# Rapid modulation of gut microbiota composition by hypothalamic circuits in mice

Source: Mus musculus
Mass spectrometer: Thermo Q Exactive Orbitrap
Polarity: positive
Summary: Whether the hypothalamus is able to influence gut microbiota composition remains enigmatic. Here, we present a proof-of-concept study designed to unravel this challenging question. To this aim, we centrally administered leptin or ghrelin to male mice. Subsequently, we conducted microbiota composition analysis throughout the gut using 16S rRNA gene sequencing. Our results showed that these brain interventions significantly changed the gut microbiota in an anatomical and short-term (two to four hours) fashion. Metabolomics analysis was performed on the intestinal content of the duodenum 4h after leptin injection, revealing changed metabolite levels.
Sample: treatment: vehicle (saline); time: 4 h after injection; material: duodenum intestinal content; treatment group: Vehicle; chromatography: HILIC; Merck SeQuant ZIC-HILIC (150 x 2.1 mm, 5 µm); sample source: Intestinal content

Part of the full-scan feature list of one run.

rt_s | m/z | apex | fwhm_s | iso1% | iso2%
1573 | 114.0629 | 1.1e5 | 22 | - | -
1573 | 201.9909 | 8.9e4 | 218 | - | -
1573 | 401.3239 | 3.0e4 | 83 | - | -
1576 | 165.0771 | 1.6e6 | 537 | - | -
1576 | 192.9444 | 3.5e5 | 225 | - | -
1576 | 114.0626 | 1.5e5 | 106 | - | -
1576 | 250.9028 | 7.3e4 | 186 | - | -
1576 | 348.0698 | 4.2e4 | 51 | - | -
1576 | 183.1127 | 3.5e4 | 122 | - | -
1576 | 256.2632 | 3.4e4 | 35 | - | -
1576 | 198.1236 | 3.2e4 | 29 | - | -
1576 | 149.0710 | 3.1e4 | 106 | - | -
1576 | 158.1539 | 3.0e4 | 96 | - | -
1579 | 60.0811 | 4.3e5 | 247 | - | -
1579 | 199.9752 | 2.5e5 | 228 | - | -
1579 | 183.0876 | 3.0e4 | 103 | - | -
1582 | 224.0115 | 1.3e5 | 173 | - | -
1582 | 142.1168 | 3.4e4 | 58 | - | -
1582 | 232.9886 | 3.0e4 | 29 | - | -
1582 | 298.2737 | 2.9e4 | 38 | - | -
1595 | 172.1331 | 3.5e4 | 32 | - | -
1598 | 174.1489 | 2.8e4 | 39 | - | -
1601 | 225.1232 | 3.1e4 | 45 | - | -
1601 | 170.0811 | 2.9e4 | 26 | - | -
1608 | 174.9533 | 6.2e4 | 177 | - | -
1608 | 83.0472 | 3.1e4 | 112 | - | -
1611 | 241.0016 | 1.4e5 | 196 | - | -
1611 | 192.0767 | 3.6e4 | 180 | - | -
1611 | 211.9519 | 3.6e4 | 189 | - | -
1611 | 354.2788 | 3.5e4 | 250 | - | -
1611 | 133.0973 | 3.3e4 | 199 | - | -
1611 | 299.1826 | 2.9e4 | 29 | - | -
1614 | 117.0658 | 4.6e4 | 129 | - | -
1614 | 191.9620 | 4.4e4 | 234 | - | -
1614 | 81.0258 | 4.3e4 | 23 | - | -
1614 | 355.2832 | 4.1e4 | 29 | - | -
1614 | 195.1129 | 3.9e4 | 135 | - | -
1614 | 282.1193 | 3.1e4 | 55 | - | -
1614 | 373.3138 | 3.1e4 | 29 | - | -
1618 | 104.0706 | 1.1e6 | 42 | - | -
1618 | 76.0393 | 5.8e5 | 26 | - | -
1618 | 60.0447 | 2.8e5 | 186 | - | -
1618 | 208.9183 | 1.7e5 | 202 | - | -
1618 | 82.0527 | 8.8e4 | 222 | - | -
1618 | 81.0641 | 6.2e4 | 77 | - | -
1618 | 177.0771 | 4.5e4 | 260 | - | -
1618 | 266.8767 | 4.4e4 | 100 | - | -
1618 | 224.8922 | 4.2e4 | 48 | - | -
1618 | 80.0326 | 3.9e4 | 183 | - | -
1618 | 156.1131 | 3.5e4 | 100 | - | -
1618 | 308.0907 | 3.3e4 | 45 | - | -
1618 | 150.1125 | 3.2e4 | 129 | - | -
1618 | 136.0426 | 3.0e4 | 23 | - | -
1621 | 74.0965 | 1.2e6 | 100 | - | -
1621 | 83.0804 | 2.2e5 | 74 | - | -
1621 | 230.9148 | 1.6e5 | 148 | - | -
1621 | 223.9882 | 1.2e5 | 228 | - | -
1621 | 240.9435 | 4.5e4 | 170 | - | -
1621 | 223.8839 | 3.7e4 | 151 | - | -
1621 | 226.1548 | 3.1e4 | 45 | - | -
1624 | 114.0736 | 3.9e4 | 36 | - | -
1627 | 60.0811 | 4.5e5 | 100 | 7 | -
1627 | 81.0251 | 6.2e4 | 106 | - | -
1627 | 189.8882 | 4.9e4 | 68 | - | -
1627 | 134.0447 | 4.2e4 | 285 | - | -
1627 | 172.0967 | 3.3e4 | 58 | - | -
1627 | 304.2631 | 2.9e4 | 106 | - | -
1631 | 144.9821 | 1.8e6 | 52 | - | -
1631 | 115.0695 | 7.7e5 | 55 | - | -
1631 | 72.0808 | 7.1e5 | 52 | - | -
1631 | 148.9934 | 6.8e5 | 228 | - | -
1631 | 79.0291 | 6.3e5 | 841 | - | -
1631 | 79.9898 | 5.0e5 | 80 | - | -
1631 | 67.0418 | 4.5e5 | 822 | - | -
1631 | 213.9827 | 2.4e5 | 129 | - | -
1631 | 172.9563 | 2.0e5 | 186 | - | -
1631 | 165.9254 | 1.9e5 | 241 | - | -
1631 | 114.0620 | 1.5e5 | 61 | - | -
1631 | 247.8468 | 6.0e4 | 52 | - | -
1631 | 249.8438 | 4.3e4 | 161 | - | -
1631 | 257.9336 | 3.8e4 | 119 | - | -
1631 | 480.3676 | 3.6e4 | 68 | - | -
1631 | 170.0811 | 3.5e4 | 22 | - | -
1631 | 156.1019 | 3.5e4 | 48 | - | -
1634 | 217.1546 | 3.8e4 | 321 | - | -
1634 | 183.8964 | 3.3e4 | 55 | - | -
1634 | 226.1646 | 3.2e4 | 26 | - | -
1634 | 135.0790 | 3.1e4 | 35 | - | -
1634 | 538.5185 | 3.1e4 | 83 | - | -
1634 | 658.5392 | 3.1e4 | 26 | - | -
1640 | 172.1524 | 4.0e4 | 61 | - | -
1643 | 181.8992 | 8.4e4 | 132 | - | -
1643 | 95.0572 | 6.3e4 | 164 | - | -
1643 | 125.9388 | 4.0e4 | 218 | - | -
1643 | 212.1029 | 3.4e4 | 100 | - | -
1643 | 352.2964 | 2.9e4 | 64 | - | -
1647 | 76.0394 | 5.7e5 | 19 | - | -
1647 | 215.9794 | 7.3e4 | 135 | - | -
1647 | 217.1045 | 6.0e4 | 71 | - | -
1647 | 172.1331 | 4.2e4 | 26 | - | -
1647 | 204.0868 | 3.8e4 | 234 | - | -
1647 | 168.1131 | 3.7e4 | 327 | - | -
1647 | 211.1076 | 3.5e4 | 90 | - | -
1647 | 354.3264 | 3.3e4 | 29 | - | -
1647 | 283.1754 | 3.0e4 | 19 | - | -
1650 | 232.9115 | 9.7e4 | 148 | - | -
1650 | 167.9224 | 6.2e4 | 148 | - | -
1653 | 102.0914 | 4.3e5 | 649 | - | -
1653 | 114.0626 | 1.3e5 | 74 | - | -
1659 | 114.0623 | 1.5e5 | 54 | - | -
1659 | 84.0439 | 6.7e4 | 16 | - | -
1672 | 81.0256 | 6.0e4 | 48 | - | -
1672 | 214.1186 | 3.5e4 | 144 | - | -
1672 | 190.1073 | 3.2e4 | 32 | - | -
1675 | 342.3361 | 6.7e4 | 26 | - | -
1675 | 151.0550 | 3.8e4 | 38 | - | -
1679 | 104.1070 | 5.0e5 | 179 | 6 | -
1679 | 96.0637 | 4.9e5 | 112 | - | -
1679 | 184.9330 | 1.4e5 | 189 | - | -
1679 | 137.0512 | 5.0e4 | 32 | - | -
1679 | 132.0967 | 4.3e4 | 129 | - | -
1682 | 132.1070 | 3.4e4 | 35 | - | -
1688 | 76.0394 | 7.3e5 | 42 | - | -
1688 | 110.0201 | 1.8e5 | 83 | - | -
1688 | 81.0644 | 6.4e4 | 138 | - | -
1688 | 105.9534 | 3.8e4 | 32 | - | -
1688 | 164.9673 | 3.7e4 | 115 | - | -
1691 | 61.0399 | 4.8e5 | 228 | - | -
1691 | 227.9564 | 4.9e4 | 48 | - | -
1691 | 137.0513 | 4.5e4 | 58 | - | -
1691 | 114.0344 | 3.7e4 | 29 | - | -
1691 | 73.0284 | 2.9e4 | 99 | - | -
1695 | 84.0577 | 7.2e5 | 29 | - | -
1695 | 162.0761 | 3.7e4 | 189 | - | -
1695 | 118.0906 | 2.9e4 | 54 | - | -
1698 | 72.0809 | 7.1e5 | 61 | - | -
1698 | 82.0527 | 9.1e4 | 45 | - | -
1698 | 196.9098 | 3.8e4 | 118 | - | -
1698 | 183.9886 | 3.7e4 | 35 | - | -
1701 | 105.0425 | 1.3e6 | 22 | - | -
1701 | 83.0798 | 2.0e5 | 13 | - | -
1701 | 220.9774 | 5.5e4 | 173 | - | -
1701 | 83.0725 | 4.9e4 | 42 | - | -
1701 | 198.9068 | 3.8e4 | 109 | - | -
1701 | 156.0655 | 3.7e4 | 112 | - | -
1701 | 282.1195 | 3.0e4 | 147 | - | -
1701 | 95.0356 | 2.8e4 | 112 | - | -
1704 | 104.0706 | 1.0e6 | 125 | - | -
1704 | 79.9898 | 4.6e5 | 192 | - | -
1704 | 210.1125 | 7.4e4 | 19 | - | -
1704 | 354.3265 | 3.6e4 | 51 | - | -
1704 | 198.1238 | 3.6e4 | 32 | - | -
1704 | 195.1129 | 3.5e4 | 128 | - | -
1704 | 231.1702 | 3.3e4 | 90 | - | -
1704 | 230.1862 | 3.2e4 | 86 | - | -
1704 | 197.1285 | 3.1e4 | 51 | - | -
1704 | 160.0757 | 2.9e4 | 19 | - | -
1707 | 115.0696 | 7.6e5 | 90 | - | -
1707 | 76.0394 | 7.4e5 | 70 | - | -
1707 | 102.0914 | 6.9e5 | 58 | - | -
1707 | 94.0526 | 5.7e5 | 314 | - | -
1707 | 152.0705 | 9.6e4 | 64 | - | -
1707 | 166.0725 | 5.1e4 | 48 | - | -
1707 | 114.0988 | 4.7e4 | 125 | - | -
1707 | 390.2998 | 4.3e4 | 382 | - | -
1707 | 121.0839 | 4.0e4 | 58 | - | -
1707 | 214.2532 | 3.4e4 | 13 | - | -
1707 | 170.0812 | 3.2e4 | 74 | - | -
1707 | 211.1079 | 2.9e4 | 35 | - | -
1707 | 92.0592 | 2.9e4 | 74 | - | -
1711 | 83.0805 | 3.0e5 | 16 | - | -
1711 | 114.0628 | 1.3e5 | 19 | - | -
1711 | 114.0623 | 1.2e5 | 54 | - | -
1711 | 84.0443 | 8.9e4 | 48 | - | -
1711 | 225.9595 | 7.9e4 | 179 | - | -
1711 | 221.0257 | 3.6e4 | 90 | - | -
1711 | 154.0723 | 3.2e4 | 67 | - | -
1711 | 225.1233 | 3.1e4 | 77 | - | -
1711 | 352.2967 | 3.1e4 | 38 | - | -
1720 | 158.1540 | 3.6e4 | 122 | - | -
1720 | 283.1756 | 3.2e4 | 35 | - | -
1720 | 136.1121 | 3.0e4 | 32 | - | -
1723 | 60.0447 | 6.8e5 | 26 | - | -
1723 | 172.1525 | 3.6e4 | 73 | - | -
1723 | 156.1132 | 3.2e4 | 51 | - | -
1723 | 163.0614 | 3.0e4 | 102 | - | -
1727 | 83.0580 | 7.3e5 | 29 | - | -
1727 | 114.0621 | 1.4e5 | 64 | - | -
1727 | 151.0553 | 3.7e4 | 64 | - | -
1727 | 228.1705 | 3.4e4 | 121 | - | -
1730 | 108.0682 | 6.8e5 | 205 | - | -
1730 | 132.0968 | 4.0e4 | 167 | - | -
1730 | 189.0806 | 3.2e4 | 26 | - | -
1730 | 401.3240 | 3.1e4 | 13 | - | -
1730 | 194.0925 | 3.0e4 | 86 | - | -
1730 | 146.0965 | 2.9e4 | 70 | - | -
1733 | 144.9822 | 1.8e6 | 80 | - | -
1733 | 136.0618 | 8.4e5 | 29 | - | -
1733 | 88.0393 | 7.1e5 | 125 | - | -
1733 | 62.0603 | 6.8e5 | 16 | 3 | -
1733 | 61.0399 | 5.0e5 | 22 | - | -
1733 | 186.9300 | 9.6e4 | 186 | - | -
1733 | 480.3679 | 4.4e4 | 144 | - | -
1733 | 157.1336 | 3.9e4 | 369 | - | -
1733 | 146.0601 | 3.5e4 | 186 | - | -
1733 | 538.5191 | 3.4e4 | 61 | - | -
1733 | 115.1230 | 3.1e4 | 32 | - | -
1736 | 83.0577 | 8.3e5 | 41 | - | -
1736 | 82.0528 | 8.3e4 | 80 | - | -
1736 | 196.1081 | 4.0e4 | 134 | - | -
1739 | 115.0700 | 6.1e5 | 19 | - | -
1739 | 126.1278 | 2.9e4 | 26 | - | -
1743 | 60.0447 | 8.0e5 | 16 | - | -
1746 | 72.0809 | 7.9e5 | 70 | - | -
1746 | 782.5684 | 6.0e4 | 64 | - | -
1746 | 283.2822 | 4.5e4 | 86 | - | -
1746 | 337.2732 | 3.5e4 | 22 | - | -
1746 | 216.1958 | 3.0e4 | 132 | - | -
1749 | 123.0553 | 1.1e6 | 45 | - | -
1749 | 84.0574 | 9.5e5 | 64 | - | -
1749 | 88.0393 | 7.2e5 | 22 | - | -
1749 | 83.0403 | 3.6e5 | 38 | - | -
1749 | 280.2633 | 6.7e4 | 115 | - | -
1749 | 153.0407 | 4.8e4 | 109 | - | -
1749 | 438.3214 | 3.1e4 | 41 | - | -
1752 | 61.0399 | 5.4e5 | 22 | - | -
1752 | 114.0628 | 1.2e5 | 32 | - | -
1755 | 102.0914 | 9.9e5 | 26 | - | -
1755 | 256.2634 | 6.2e4 | 83 | - | -
1755 | 83.0455 | 5.2e4 | 45 | - | -
1755 | 83.0749 | 5.1e4 | 35 | - | -
1755 | 313.2733 | 3.3e4 | 54 | - | -
1755 | 211.1442 | 3.1e4 | 32 | - | -
1755 | 192.0768 | 2.9e4 | 51 | - | -
1759 | 123.0553 | 1.0e6 | 71 | - | -
1759 | 74.0601 | 2.9e5 | 58 | - | -
1759 | 369.3514 | 1.4e5 | 61 | 32 | -
1759 | 127.0503 | 6.9e4 | 112 | - | -
1759 | 83.0774 | 4.2e4 | 22 | - | -
1759 | 169.1336 | 3.8e4 | 93 | - | -
1759 | 304.2632 | 3.8e4 | 160 | - | -
1759 | 154.0611 | 3.7e4 | 183 | - | -
1759 | 783.5714 | 3.5e4 | 67 | - | -
1762 | 144.9822 | 1.9e6 | 35 | - | -
1762 | 64.0160 | 1.4e6 | 29 | - | -
1762 | 84.0574 | 1.1e6 | 26 | 5 | -
1762 | 60.0447 | 7.6e5 | 35 | 4 | -
1762 | 79.0292 | 5.6e5 | 35 | - | -
1762 | 130.0499 | 5.1e5 | 112 | 7 | -
1762 | 85.0841 | 2.6e5 | 90 | - | -
1762 | 758.5694 | 1.3e5 | 83 | 51 | -
1762 | 85.0672 | 1.2e5 | 102 | - | -
1762 | 786.6007 | 7.2e4 | 70 | 58 | -
1762 | 167.0564 | 6.8e4 | 35 | - | -
1762 | 355.2838 | 6.6e4 | 96 | - | -
1762 | 171.0765 | 6.4e4 | 41 | - | -
1762 | 81.0645 | 5.9e4 | 35 | - | -
1762 | 179.1179 | 4.0e4 | 228 | - | -
1762 | 182.1387 | 3.5e4 | 132 | - | -
1762 | 224.1280 | 3.5e4 | 89 | - | -
1762 | 186.1238 | 3.4e4 | 128 | - | -
1762 | 284.2946 | 3.2e4 | 96 | - | -
1762 | 114.0735 | 3.0e4 | 199 | - | -
1765 | 102.0914 | 1.0e6 | 22 | - | -
1765 | 83.0695 | 6.2e4 | 38 | - | -
1765 | 105.1104 | 3.5e4 | 42 | - | -
1768 | 76.0394 | 6.6e5 | 22 | - | -
1768 | 113.0345 | 9.5e4 | 90 | - | -
1768 | 83.0684 | 7.3e4 | 38 | - | -
1768 | 123.0997 | 5.5e4 | 102 | - | -
1768 | 137.0513 | 4.0e4 | 16 | - | -
1771 | 98.0560 | 3.3e4 | 32 | - | -
1771 | 292.2270 | 3.1e4 | 51 | - | -
1774 | 142.0612 | 3.1e4 | 32 | - | -
1791 | 88.0393 | 7.3e5 | 16 | - | -
1797 | 84.0574 | 5.7e5 | 64 | - | -
1797 | 95.0635 | 5.8e4 | 48 | - | -
1797 | 132.1073 | 4.7e4 | 42 | - | -
1797 | 149.0711 | 3.2e4 | 118 | - | -
1800 | 144.9822 | 1.8e6 | 48 | - | -
1800 | 136.0618 | 7.2e5 | 32 | - | -
1800 | 79.0292 | 5.2e5 | 16 | - | -
1800 | 60.0811 | 4.3e5 | 96 | - | -
1800 | 74.0601 | 2.7e5 | 23 | - | -
1800 | 83.0812 | 1.6e5 | 13 | - | -
1803 | 88.0393 | 8.9e5 | 23 | - | -
1803 | 76.0394 | 7.2e5 | 77 | - | -
1803 | 190.1074 | 3.1e4 | 39 | - | -
1816 | 60.0447 | 3.3e5 | 23 | - | -
1820 | 72.0809 | 7.9e5 | 42 | - | -
1820 | 114.0622 | 1.3e5 | 87 | - | -
1820 | 123.0997 | 5.0e4 | 48 | - | -
1823 | 104.0706 | 8.6e5 | 100 | - | -
1823 | 130.1591 | 8.0e5 | 266 | - | -
1823 | 114.0696 | 1.1e5 | 77 | - | -
1826 | 132.1070 | 3.7e4 | 26 | - | -
1829 | 114.0629 | 1.1e5 | 74 | - | -
1832 | 83.0401 | 1.7e5 | 32 | - | -
1839 | 81.0423 | 1.1e5 | 35 | - | -
1842 | 83.0579 | 4.4e5 | 64 | - | -
1842 | 179.0404 | 4.2e4 | 35 | - | -
1852 | 154.0609 | 3.7e4 | 29 | - | -
1855 | 83.0805 | 1.6e5 | 16 | - | -
1861 | 81.0487 | 7.4e4 | 26 | - | -
1868 | 132.1069 | 3.7e4 | 19 | - | -
1871 | 76.0393 | 6.0e5 | 13 | 3 | -
1871 | 84.0664 | 5.7e4 | 32 | - | -
1874 | 104.0706 | 7.5e5 | 29 | - | -
1874 | 83.0578 | 4.3e5 | 71 | - | -
1874 | 114.0618 | 1.0e5 | 29 | - | -
1874 | 123.0996 | 6.0e4 | 87 | - | -
1878 | 60.0810 | 4.3e5 | 39 | - | -
1881 | 162.0760 | 2.9e4 | 42 | - | -
1884 | 130.1590 | 1.0e6 | 39 | - | -
1884 | 94.0525 | 4.7e5 | 48 | - | -
1884 | 480.3679 | 3.1e4 | 113 | - | -
1887 | 146.9803 | 1.1e6 | 247 | - | -
1887 | 76.0393 | 6.2e5 | 19 | - | -
1887 | 149.0743 | 2.9e4 | 113 | - | -
1887 | 177.0772 | 2.8e4 | 103 | - | -
1890 | 61.0399 | 3.3e5 | 58 | - | -
1890 | 81.0648 | 4.4e4 | 52 | - | -
1894 | 82.0481 | 7.5e5 | 45 | - | -
1894 | 102.0913 | 4.4e5 | 39 | - | -
1894 | 79.9898 | 4.2e5 | 39 | - | -
1894 | 60.0810 | 4.1e5 | 13 | - | -
1897 | 84.0574 | 5.1e5 | 52 | - | -
1897 | 740.5212 | 3.2e4 | 35 | - | -
1897 | 168.1131 | 3.0e4 | 29 | - | -
1900 | 83.0620 | 7.7e5 | 16 | - | -
1900 | 90.0931 | 5.6e4 | 19 | - | -
1903 | 130.1590 | 1.1e6 | 26 | - | -
1907 | 83.0810 | 1.2e5 | 23 | - | -
1910 | 135.0791 | 2.8e4 | 119 | - | -
1913 | 85.0761 | 3.4e4 | 202 | - | -
1923 | 94.0525 | 4.2e5 | 42 | - | -
1926 | 76.0393 | 6.1e5 | 42 | - | -
1926 | 61.0399 | 3.2e5 | 26 | - | -
1926 | 83.0714 | 4.5e4 | 90 | - | -
1929 | 108.0682 | 6.6e5 | 74 | - | -
1929 | 84.0574 | 5.0e5 | 32 | - | -
1929 | 102.0913 | 4.4e5 | 29 | - | -
1929 | 79.9898 | 3.8e5 | 35 | - | -
1929 | 83.0400 | 1.8e5 | 52 | - | -
1942 | 130.1590 | 1.4e6 | 32 | - | -
1942 | 83.0811 | 1.7e5 | 29 | - | -
1949 | 61.0399 | 2.9e5 | 13 | - | -
1949 | 84.0443 | 1.2e5 | 203 | - | -
1949 | 182.0092 | 3.0e4 | 52 | - | -
1952 | 146.9803 | 1.4e6 | 45 | - | -
1955 | 79.9897 | 4.2e5 | 39 | - | -
1961 | 61.0399 | 2.8e5 | 13 | - | -
1965 | 84.0574 | 4.7e5 | 36 | - | -
1965 | 66.0340 | 1.9e5 | 116 | - | -
